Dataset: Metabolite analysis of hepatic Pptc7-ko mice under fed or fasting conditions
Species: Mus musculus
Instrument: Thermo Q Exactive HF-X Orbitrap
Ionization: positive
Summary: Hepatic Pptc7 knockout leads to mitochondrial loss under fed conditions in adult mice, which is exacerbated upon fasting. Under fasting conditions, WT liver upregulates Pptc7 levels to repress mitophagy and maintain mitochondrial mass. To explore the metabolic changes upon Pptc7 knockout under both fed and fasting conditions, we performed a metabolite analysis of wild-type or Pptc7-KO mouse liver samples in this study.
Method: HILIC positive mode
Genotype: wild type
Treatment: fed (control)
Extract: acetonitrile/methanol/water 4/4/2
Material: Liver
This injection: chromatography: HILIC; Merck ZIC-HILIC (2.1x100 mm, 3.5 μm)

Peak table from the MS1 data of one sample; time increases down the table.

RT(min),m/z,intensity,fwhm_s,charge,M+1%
24.16,121.063,1.4e6,3,-,-
24.16,160.074,9.1e5,3,-,-
24.17,96.069,1.8e6,3,-,-
24.17,97.076,1.0e6,6,-,-
24.17,138.102,8.1e5,3,-,-
24.19,83.050,8.8e5,25,-,-
24.20,125.084,3.8e6,13,-,-
24.20,124.177,2.0e6,6,-,-
24.20,123.999,8.5e5,9,-,-
24.23,104.037,6.9e5,25,-,-
24.24,122.071,1.7e6,4,-,-
24.24,148.087,1.3e6,5,-,-
24.24,175.098,9.3e5,4,-,-
24.24,106.040,9.2e5,4,-,-
24.24,147.066,6.6e5,6,-,-
24.24,173.082,4.8e5,6,-,-
24.24,123.008,4.6e5,8,-,-
24.24,148.074,3.8e5,18,-,-
24.24,152.082,3.6e5,6,-,-
24.24,99.075,3.4e5,25,-,-
24.25,124.014,4.6e5,9,-,-
24.25,124.159,3.2e5,16,-,-
24.26,74.061,8.2e5,42,-,-
24.26,126.094,6.5e5,3,-,-
24.26,123.151,3.8e5,13,-,-
24.27,95.061,2.5e6,4,-,-
24.27,97.076,2.0e6,2,-,-
24.27,96.069,1.3e6,4,-,-
24.27,121.063,1.2e6,6,-,-
24.27,69.045,6.1e5,4,-,-
24.27,111.092,3.6e5,14,-,-
24.29,100.040,2.6e6,13,-,-
24.29,122.989,1.6e6,4,-,-
24.29,123.996,1.3e6,4,-,-
24.29,122.992,1.0e6,3,-,-
24.29,83.050,8.5e5,11,-,-
24.29,82.101,7.5e5,3,-,-
24.30,122.745,9.5e5,5,-,-
24.30,124.426,7.8e5,7,-,-
24.30,123.749,7.6e5,4,-,-
24.30,123.055,4.9e5,4,-,-
24.33,123.117,4.4e5,41,-,-
24.33,126.094,8.3e5,11,-,-
24.35,83.061,2.6e6,3,-,-
24.37,123.055,6.5e5,6,-,-
24.37,123.416,3.9e5,5,-,-
24.42,99.056,3.5e6,5,-,-
24.43,124.177,2.1e6,5,-,-
24.45,83.050,8.5e5,7,-,-
24.45,101.060,8.1e5,19,-,-
24.46,86.060,6.2e5,21,-,-
24.47,83.061,2.7e6,10,1,5
24.47,97.076,7.6e5,2,-,-
24.47,123.055,7.2e5,13,-,-
24.47,123.749,3.8e5,9,-,-
24.50,74.061,6.0e5,20,-,-
24.51,126.094,7.9e5,4,-,-
24.55,83.061,2.2e6,5,-,-
24.55,123.007,5.8e5,7,-,-
24.56,123.104,6.0e5,23,-,-
24.56,124.112,4.9e5,40,-,-
24.56,123.152,4.6e5,4,-,-
24.56,124.014,4.4e5,11,-,-
24.56,124.161,3.7e5,7,-,-
24.57,79.030,2.2e6,32,-,-
24.57,123.150,4.0e5,13,-,-
24.59,83.050,9.0e5,7,-,-
24.62,97.076,1.0e6,4,-,-
24.62,160.074,1.0e6,6,-,-
24.62,175.097,9.3e5,2,-,-
24.62,122.745,8.7e5,10,-,-
24.62,200.092,7.3e5,3,-,-
24.62,159.066,6.5e5,6,-,-
24.62,173.082,5.9e5,5,-,-
24.62,147.066,5.5e5,6,-,-
24.62,214.108,4.1e5,3,-,-
24.62,146.071,3.9e5,4,-,-
24.62,188.093,3.7e5,7,-,-
24.64,83.061,3.2e6,3,-,-
24.64,105.045,1.3e6,4,-,-
24.64,148.086,1.2e6,10,-,-
24.64,106.040,8.3e5,5,-,-
24.64,123.749,6.7e5,7,-,-
24.64,148.074,4.1e5,19,-,-
24.64,135.066,3.4e5,6,-,-
24.64,118.040,3.3e5,4,-,-
24.65,126.094,7.8e5,13,-,-
24.66,124.177,2.5e6,3,-,-
24.66,122.989,2.0e6,3,-,-
24.66,123.104,3.8e5,8,-,-
24.67,123.055,6.2e5,8,-,-
24.68,83.061,2.7e6,4,-,-
24.73,124.426,6.5e5,11,-,-
24.75,123.055,5.0e5,5,-,-
24.76,123.008,3.5e5,5,-,-
24.78,99.056,4.0e6,7,-,-
24.78,83.061,2.6e6,6,-,-
24.78,84.056,1.4e6,4,-,-
24.78,80.037,9.0e5,23,-,-
24.80,125.084,3.9e6,6,-,-
24.81,86.060,6.7e5,14,-,-
24.83,95.061,2.3e6,2,-,-
24.83,97.076,1.8e6,2,-,-
24.83,96.069,1.7e6,2,-,-
24.83,122.071,1.5e6,3,-,-
24.83,80.037,8.3e5,11,-,-
24.83,69.045,5.9e5,3,-,-
24.90,123.105,4.5e5,3,-,-
24.91,125.084,3.8e6,6,-,-
24.93,123.056,5.8e5,5,-,-
24.95,99.056,3.8e6,7,-,-
